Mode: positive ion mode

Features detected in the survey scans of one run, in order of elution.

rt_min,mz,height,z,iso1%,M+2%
17.05,215.134,1.8e1,-,-,-
17.05,532.490,1.7e1,-,-,-
17.05,599.531,1.6e1,-,-,-
17.05,625.546,1.6e1,-,-,-
17.05,722.757,9.5e0,-,-,-
17.06,644.619,3.6e1,-,-,-
17.06,674.666,4.1e1,-,-,-
17.06,690.679,3.3e1,-,-,-
17.06,635.630,3.3e1,-,-,-
17.06,399.307,2.2e1,-,-,-
17.07,633.612,3.1e1,-,-,-
17.07,603.562,3.0e1,-,-,-
17.07,512.519,2.2e1,-,-,-
17.07,696.680,2.2e1,-,-,-
17.07,129.995,2.2e1,-,-,-
17.07,669.664,1.3e1,-,-,-
17.07,105.963,1.1e1,-,-,-
17.08,579.579,3.9e1,-,-,-
17.08,692.696,3.6e1,-,-,-
17.08,663.660,2.7e1,-,-,-
17.08,700.663,2.2e1,-,-,-
17.08,229.150,1.7e1,-,-,-
17.08,710.726,1.6e1,-,-,-
17.08,727.689,1.3e1,-,-,-
17.09,217.110,2.9e1,-,-,-
17.09,523.501,2.4e1,-,-,-
17.09,639.668,2.3e1,-,-,-
17.09,671.633,1.9e1,-,-,-
17.09,111.022,1.7e1,-,-,-
17.10,540.548,3.7e1,-,-,-
17.10,546.502,3.7e1,-,-,-
17.10,553.553,3.4e1,-,-,-
17.10,391.293,3.1e1,-,-,-
17.10,539.542,2.9e1,-,-,-
17.10,521.499,1.8e1,-,-,-
17.10,748.541,1.8e1,-,-,-
17.10,158.966,1.8e1,-,-,-
17.10,759.704,1.1e1,-,-,-
17.11,536.531,4.1e1,-,-,-
17.11,146.985,4.0e1,-,-,-
17.11,666.698,3.8e1,-,-,-
17.11,534.500,3.1e1,-,-,-
17.11,512.528,2.6e1,-,-,-
17.11,533.500,2.4e1,-,-,-
17.11,498.505,1.9e1,-,-,-
17.11,699.648,1.6e1,-,-,-
17.12,644.626,4.1e1,-,-,-
17.12,551.543,3.0e1,-,-,-
17.12,697.661,2.7e1,-,-,-
17.12,217.116,2.6e1,-,-,-
17.12,547.480,2.2e1,-,-,-
17.12,664.688,4.0e1,-,-,-
17.12,549.526,2.7e1,-,-,-
17.12,558.509,2.1e1,-,-,-
17.12,736.547,1.4e1,-,-,-
17.13,574.550,3.2e1,-,-,-
17.13,561.526,3.0e1,-,-,-
17.13,659.632,2.6e1,-,-,-
17.13,521.483,1.8e1,-,-,-
17.14,688.667,4.2e1,-,-,-
17.14,686.640,2.8e1,-,-,-
17.14,103.962,2.6e1,-,-,-
17.14,670.630,2.2e1,-,-,-
17.14,712.691,2.0e1,-,-,-
17.14,685.656,1.7e1,-,-,-
17.14,753.551,1.2e1,-,-,-
17.15,573.527,2.2e1,-,-,-
17.15,495.471,1.3e1,-,-,-
17.16,645.614,3.6e1,-,-,-
17.16,589.555,3.5e1,-,-,-
17.16,684.219,3.3e1,-,-,-
17.16,633.611,3.2e1,-,-,-
17.16,739.693,1.2e1,-,-,-
17.17,526.539,3.8e1,-,-,-
17.17,685.209,2.6e1,-,-,-
17.17,525.530,2.5e1,-,-,-
17.17,714.678,2.4e1,-,-,-
17.17,591.566,4.2e1,-,-,-
17.17,581.591,3.8e1,-,-,-
17.17,647.634,3.0e1,-,-,-
17.17,611.638,2.7e1,-,-,-
17.17,585.516,2.1e1,-,-,-
17.18,534.507,3.0e1,-,-,-
17.18,664.463,1.4e1,-,-,-
17.19,567.564,4.1e1,-,-,-
17.19,579.567,4.0e1,-,-,-
17.19,595.608,3.6e1,-,-,-
17.19,575.557,3.0e1,-,-,-
17.19,631.598,2.8e1,-,-,-
17.19,712.677,2.3e1,-,-,-
17.19,215.138,2.2e1,-,-,-
17.19,506.486,2.2e1,-,-,-
17.19,147.936,1.0e1,-,-,-
17.20,565.556,3.6e1,-,-,-
17.20,603.566,3.4e1,-,-,-
17.20,496.481,3.0e1,-,-,-
17.20,656.613,2.3e1,-,-,-
17.20,492.466,1.3e1,-,-,-
17.20,438.403,1.1e1,-,-,-
17.21,651.660,3.2e1,-,-,-
17.21,601.560,2.9e1,-,-,-
17.21,570.608,2.4e1,-,-,-
17.21,716.716,2.4e1,-,-,-
17.21,420.334,1.9e1,-,-,-
17.21,575.424,1.9e1,-,-,-
17.21,489.407,8.1e0,-,-,-
17.22,690.687,4.0e1,-,-,-
17.22,617.582,3.7e1,-,-,-
17.22,668.659,3.3e1,-,-,-
17.22,173.087,7.1e0,-,-,-
17.23,633.626,4.1e1,-,-,-
17.23,615.565,3.4e1,-,-,-
17.23,503.450,1.2e1,-,-,-
17.23,699.236,7.7e0,-,-,-
17.23,666.691,3.9e1,-,-,-
17.23,419.325,3.3e1,-,-,-
17.23,750.511,2.4e1,-,-,-
17.23,541.566,1.5e1,-,-,-
17.23,170.101,1.4e1,-,-,-
17.23,136.028,1.3e1,-,-,-
17.23,529.478,8.1e0,-,-,-
17.24,524.524,4.0e1,-,-,-
17.24,563.534,3.3e1,-,-,-
17.24,716.703,3.1e1,-,-,-
17.24,600.546,2.9e1,-,-,-
17.24,510.517,2.6e1,-,-,-
17.24,659.633,1.8e1,-,-,-
17.24,111.025,1.4e1,-,-,-
17.24,243.126,9.1e0,-,-,-
17.25,587.538,3.3e1,-,-,-
17.25,714.692,2.8e1,-,-,-
17.25,533.489,2.8e1,-,-,-
17.25,355.293,2.0e1,-,-,-
17.25,215.129,2.0e1,-,-,-
17.25,495.487,1.8e1,-,-,-
17.25,444.359,1.4e1,-,-,-
17.26,602.580,3.9e1,-,-,-
17.26,532.494,2.7e1,-,-,-
17.27,549.523,3.3e1,-,-,-
17.27,573.521,2.6e1,-,-,-
17.27,102.092,1.7e1,-,-,-
17.27,171.148,1.3e1,-,-,-
17.27,149.030,1.1e1,-,-,-
17.28,637.641,3.3e1,-,-,-
17.28,512.521,3.1e1,-,-,-
17.28,391.298,2.8e1,-,-,-
17.28,158.973,2.7e1,-,-,-
17.28,522.500,2.7e1,-,-,-
17.28,487.369,3.3e1,-,-,-
17.28,535.504,2.7e1,-,-,-
17.29,273.173,4.1e1,-,-,-
17.29,569.594,2.6e1,-,-,-
17.29,561.532,2.5e1,-,-,-
17.29,129.995,2.1e1,-,-,-
17.29,543.464,1.4e1,-,-,-
17.29,466.435,1.3e1,-,-,-
17.30,105.962,1.7e1,-,-,-
17.30,111.021,1.1e1,-,-,-
17.30,124.093,1.1e1,-,-,-
17.31,574.541,3.4e1,-,-,-
17.31,613.542,2.7e1,-,-,-
17.31,421.354,1.5e1,-,-,-
17.31,490.449,1.0e1,-,-,-
17.32,413.280,3.8e1,-,-,-
17.32,522.508,3.6e1,-,-,-
17.32,355.298,3.2e1,-,-,-
17.32,615.579,3.1e1,-,-,-
17.32,691.697,2.1e1,-,-,-
17.32,519.474,1.6e1,-,-,-
17.32,486.519,1.1e1,-,-,-
17.33,617.582,3.7e1,-,-,-
17.33,658.629,3.7e1,-,-,-
17.33,546.507,3.1e1,-,-,-
17.33,537.523,3.0e1,-,-,-
17.33,739.668,1.1e1,-,-,-
17.34,686.667,3.7e1,-,-,-
17.34,684.661,3.2e1,-,-,-
17.34,339.351,2.7e1,-,-,-
17.34,569.606,2.0e1,-,-,-
17.34,710.657,2.0e1,-,-,-
17.34,129.992,2.0e1,-,-,-
17.34,516.453,1.2e1,-,-,-
17.34,661.652,3.8e1,-,-,-
17.34,567.576,3.4e1,-,-,-
17.34,511.512,1.7e1,-,-,-
17.34,513.526,1.7e1,-,-,-
17.34,130.165,7.2e0,-,-,-
17.35,640.622,3.6e1,-,-,-
17.35,672.648,3.4e1,-,-,-
17.35,510.514,3.1e1,-,-,-
17.35,443.339,2.6e1,-,-,-
17.36,523.501,2.3e1,-,-,-
17.36,712.676,2.2e1,-,-,-
17.36,492.468,1.8e1,-,-,-
17.36,136.029,1.2e1,-,-,-
17.37,615.557,3.8e1,-,-,-
17.37,567.563,3.2e1,-,-,-
17.37,265.971,2.9e1,-,-,-
17.37,498.506,2.2e1,-,-,-
17.37,452.418,1.5e1,-,-,-
17.37,700.577,1.1e1,-,-,-
17.38,616.587,4.1e1,-,-,-
17.38,666.690,3.9e1,-,-,-
17.38,560.520,3.0e1,-,-,-
17.38,217.111,2.6e1,-,-,-
17.38,612.555,2.1e1,-,-,-
17.38,229.151,1.6e1,-,-,-
17.38,477.429,1.1e1,-,-,-
17.39,619.606,3.8e1,-,-,-
17.39,512.528,2.7e1,-,-,-
17.39,671.634,1.7e1,-,-,-
17.39,639.554,1.4e1,-,-,-
17.39,709.738,1.3e1,-,-,-
17.39,304.982,1.2e1,-,-,-
17.39,692.717,3.4e1,-,-,-
17.39,541.572,2.5e1,-,-,-
17.39,158.968,2.4e1,-,-,-
17.39,703.599,1.1e1,-,-,-
17.39,454.447,1.0e1,-,-,-
17.40,635.632,4.0e1,-,-,-
17.40,588.560,3.6e1,-,-,-
17.40,720.771,1.6e1,-,-,-
17.41,265.973,2.9e1,-,-,-
17.41,553.562,2.8e1,-,-,-
17.41,508.500,2.3e1,-,-,-
17.41,466.433,1.6e1,-,-,-
17.41,501.419,1.4e1,-,-,-
17.41,111.020,1.0e1,-,-,-
17.42,649.637,4.1e1,-,-,-
17.42,589.554,3.1e1,-,-,-
17.42,561.520,2.6e1,-,-,-
17.42,569.585,2.2e1,-,-,-
17.42,103.960,2.1e1,-,-,-
17.42,558.499,1.6e1,-,-,-
17.42,197.980,1.0e1,-,-,-
17.43,574.542,3.4e1,-,-,-
17.43,728.706,2.3e1,-,-,-
17.43,725.662,1.0e1,-,-,-
17.44,651.681,3.1e1,-,-,-
17.44,551.538,3.0e1,-,-,-
17.44,572.527,2.4e1,-,-,-
17.44,494.487,2.2e1,-,-,-
17.44,124.093,1.8e1,-,-,-
17.44,764.515,1.5e1,-,-,-
17.45,690.692,3.9e1,-,-,-
17.45,565.552,3.7e1,-,-,-
17.45,548.519,3.7e1,-,-,-
17.45,663.676,2.7e1,-,-,-
17.45,659.651,2.5e1,-,-,-
17.45,687.673,2.3e1,-,-,-
17.45,674.662,3.9e1,-,-,-
17.45,526.535,3.8e1,-,-,-
17.45,217.115,3.4e1,-,-,-
17.45,615.562,3.2e1,-,-,-
17.45,628.587,3.2e1,-,-,-
17.45,555.574,2.0e1,-,-,-
17.45,497.505,1.4e1,-,-,-
17.45,183.195,8.1e0,-,-,-
17.45,464.429,7.1e0,-,-,-
17.46,524.530,3.9e1,-,-,-
17.46,609.605,3.8e1,-,-,-
17.46,750.558,9.1e0,-,-,-
17.47,586.531,2.7e1,-,-,-
17.47,703.703,2.7e1,-,-,-
17.47,573.509,2.6e1,-,-,-
17.47,406.341,1.5e1,-,-,-
17.47,526.444,1.3e1,-,-,-
17.48,633.610,3.6e1,-,-,-
17.48,702.680,3.4e1,-,-,-
17.48,693.689,2.6e1,-,-,-
17.48,560.537,2.5e1,-,-,-
17.48,102.089,2.0e1,-,-,-
17.48,215.130,1.9e1,-,-,-
17.49,658.639,3.9e1,-,-,-
17.49,508.496,2.5e1,-,-,-
17.49,518.479,2.0e1,-,-,-
17.50,563.534,3.1e1,-,-,-
17.50,675.659,2.9e1,-,-,-
17.50,399.323,1.9e1,-,-,-
17.50,548.524,3.8e1,-,-,-
17.50,569.590,2.9e1,-,-,-
17.51,690.676,4.1e1,-,-,-
17.51,601.548,2.8e1,-,-,-
17.51,158.972,2.3e1,-,-,-
17.52,538.539,4.2e1,-,-,-
17.52,684.646,3.3e1,-,-,-
17.52,534.515,3.1e1,-,-,-
17.52,520.500,2.9e1,-,-,-
17.52,714.691,2.0e1,-,-,-
17.53,628.590,4.2e1,-,-,-
17.53,226.962,3.9e1,-,-,-
17.53,567.578,3.3e1,-,-,-
17.53,359.258,1.3e1,-,-,-
17.53,727.713,1.0e1,-,-,-
17.54,688.674,3.3e1,-,-,-
17.54,631.602,3.1e1,-,-,-
17.54,731.714,1.9e1,-,-,-
17.54,758.715,1.9e1,-,-,-
17.54,486.515,1.5e1,-,-,-
17.55,147.936,1.1e1,-,-,-
17.56,560.527,3.3e1,-,-,-
17.56,589.560,2.8e1,-,-,-
17.56,549.521,2.8e1,-,-,-
17.56,535.501,2.3e1,-,-,-
17.56,509.497,2.2e1,-,-,-
17.56,507.484,1.6e1,-,-,-
17.56,692.719,3.4e1,-,-,-
17.56,617.578,3.3e1,-,-,-
17.56,640.602,3.2e1,-,-,-
17.56,654.613,3.1e1,1,68,-
17.56,525.524,2.5e1,-,-,-
17.56,659.642,2.3e1,-,-,-
17.56,533.494,2.2e1,-,-,-
17.56,136.028,1.0e1,-,-,-
17.56,124.091,9.1e0,-,-,-
17.57,602.560,3.6e1,-,-,-
17.57,567.569,3.5e1,-,-,-
17.57,539.540,3.1e1,-,-,-
17.57,571.491,2.0e1,-,-,-
17.57,724.687,1.6e1,-,-,-
17.57,112.117,9.6e0,-,-,-
17.58,630.595,4.2e1,-,-,-
17.58,556.582,2.1e1,-,-,-
17.58,544.499,1.8e1,-,-,-
17.59,145.989,2.5e1,-,-,-
17.59,497.490,1.6e1,-,-,-
17.60,229.150,1.5e1,-,-,-
17.61,570.607,2.5e1,-,-,-
17.61,558.504,1.9e1,-,-,-
17.61,724.730,1.7e1,-,-,-
17.62,129.995,3.1e1,-,-,-
17.62,802.800,2.8e1,-,-,-
17.63,530.848,2.5e1,-,-,-
17.63,509.502,1.7e1,-,-,-
17.63,393.313,1.6e1,-,-,-
17.64,734.800,4.2e1,-,-,-
17.64,628.582,3.3e1,-,-,-
17.64,974.850,1.8e1,-,-,-
17.64,197.982,1.2e1,-,-,-
17.65,669.621,2.7e1,-,-,-
17.65,673.895,2.6e1,-,-,-
17.65,938.775,1.6e1,-,-,-
17.65,683.629,1.3e1,-,-,-
17.66,534.505,3.3e1,-,-,-
17.66,870.786,2.5e1,-,-,-
17.66,906.838,2.5e1,-,-,-
17.66,561.520,2.4e1,-,-,-
17.66,657.631,1.6e1,-,-,-
17.66,491.449,1.4e1,-,-,-
17.66,557.495,1.4e1,-,-,-
17.67,704.714,3.6e1,-,-,-
17.67,617.589,3.5e1,-,-,-
17.67,838.847,3.4e1,-,-,-
17.67,694.683,3.3e1,-,-,-
17.67,553.556,3.1e1,-,-,-
17.67,708.710,3.0e1,-,-,-
17.67,738.714,1.6e1,-,-,-
17.67,644.614,4.1e1,-,-,-
17.67,616.578,3.9e1,-,-,-
17.67,560.517,3.4e1,-,-,-
17.67,541.558,1.9e1,-,-,-
17.67,492.457,1.7e1,-,-,-
17.68,602.572,3.9e1,-,-,-
17.68,692.673,3.3e1,-,-,-
17.68,938.757,1.5e1,-,-,-
17.68,504.459,1.4e1,-,-,-
17.68,1006.758,1.3e1,-,-,-
17.68,757.743,1.1e1,-,-,-
17.69,524.517,4.2e1,-,-,-
17.69,611.628,3.2e1,-,-,-
17.69,510.512,3.0e1,-,-,-
17.69,522.508,3.0e1,-,-,-
17.69,512.525,2.8e1,-,-,-
17.69,598.835,1.7e1,-,-,-
17.69,530.465,1.6e1,-,-,-
17.69,707.500,1.5e1,-,-,-
17.70,629.583,3.3e1,-,-,-
17.70,549.522,3.2e1,-,-,-
17.70,605.903,2.7e1,-,-,-
17.70,537.926,2.6e1,-,-,-
17.70,215.132,2.3e1,-,-,-
17.70,558.493,1.8e1,-,-,-
17.71,536.518,4.1e1,-,-,-
17.71,715.704,1.8e1,-,-,-
17.72,668.648,3.4e1,-,-,-
17.72,587.521,3.3e1,-,-,-
17.72,673.656,2.2e1,-,-,-
17.72,555.582,2.0e1,-,-,-
17.72,742.729,1.9e1,-,-,-
17.72,487.383,1.7e1,-,-,-
17.72,754.728,1.6e1,-,-,-
17.73,633.625,4.1e1,-,-,-
17.73,759.730,1.1e1,-,-,-
17.73,157.092,9.7e0,-,-,-
17.74,588.554,4.2e1,-,-,-
17.74,631.595,3.1e1,-,-,-
17.74,732.746,3.1e1,-,-,-
17.74,628.590,2.9e1,-,-,-
17.74,699.674,1.4e1,-,-,-
17.75,536.527,4.2e1,-,-,-
